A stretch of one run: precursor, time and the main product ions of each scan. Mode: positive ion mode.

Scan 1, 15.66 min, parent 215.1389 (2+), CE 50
mz | 70.065 | 215.139
int | 100 | 5

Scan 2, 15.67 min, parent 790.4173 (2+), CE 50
mz | 228.405 | 228.436 | 562.305 | 790.418 | 1131.977 | 154.132 | 978.937 | 255.817
int | 100 | 55 | 34 | 25 | 25 | 23 | 20 | 20

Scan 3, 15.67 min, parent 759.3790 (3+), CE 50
mz | 228.421 | 228.366 | 228.487 | 1706.776 | 2055.065 | 174.652 | 761.729
int | 100 | 22 | 19 | 16 | 16 | 14 | 14

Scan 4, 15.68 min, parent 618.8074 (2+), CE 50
mz | 618.810 | 228.433 | 197.103 | 228.406 | 561.131 | 1023.476 | 590.817 | 709.336 | 148.331 | 155.083 | 171.078 | 530.443
int | 100 | 50 | 49 | 46 | 28 | 26 | 26 | 25 | 24 | 24 | 23 | 21

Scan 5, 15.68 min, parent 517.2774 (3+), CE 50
mz | 228.407 | 228.436 | 463.359
int | 100 | 81 | 45

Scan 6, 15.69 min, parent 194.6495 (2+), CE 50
mz | 84.081 | 86.096 | 69.070 | 129.102
int | 100 | 18 | 7 | 7

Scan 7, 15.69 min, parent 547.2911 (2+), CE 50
mz | 228.404 | 609.313 | 228.434 | 129.102 | 513.764 | 597.491 | 947.741 | 348.133
int | 100 | 85 | 75 | 62 | 46 | 44 | 43 | 40

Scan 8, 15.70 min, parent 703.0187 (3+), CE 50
mz | 228.406 | 228.437 | 813.952 | 1578.276 | 501.294 | 566.521 | 271.557 | 170.894 | 922.154 | 288.172
int | 100 | 35 | 27 | 23 | 23 | 22 | 20 | 20 | 19 | 19

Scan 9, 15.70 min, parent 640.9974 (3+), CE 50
mz | 228.421 | 228.369 | 218.027 | 228.481
int | 100 | 19 | 14 | 13

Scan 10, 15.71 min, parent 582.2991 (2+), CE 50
mz | 582.302 | 197.103 | 171.076 | 950.473 | 143.082 | 127.087 | 651.322 | 228.430 | 683.347 | 155.082 | 390.705 | 175.119 | 951.464 | 623.336 | 228.399 | 268.130 | 475.738 | 140.082 | 131.082 | 211.107 | 384.198 | 961.482
int | 100 | 42 | 38 | 32 | 27 | 22 | 19 | 18 | 18 | 14 | 14 | 13 | 12 | 11 | 11 | 10 | 9 | 8 | 8 | 8 | 7 | 7

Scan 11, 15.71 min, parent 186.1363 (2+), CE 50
mz | 84.081 | 86.096 | 69.070 | 129.102
int | 100 | 13 | 7 | 5

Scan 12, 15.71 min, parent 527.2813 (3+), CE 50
mz | 228.412 | 654.841
int | 100 | 67

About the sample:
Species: Escherichia coli
Instrument: Thermo Orbitrap Exploris 240
This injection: dose: 4x MIC; strain: clinical isolate; time: 4 h; material: culture supernatant
Dataset: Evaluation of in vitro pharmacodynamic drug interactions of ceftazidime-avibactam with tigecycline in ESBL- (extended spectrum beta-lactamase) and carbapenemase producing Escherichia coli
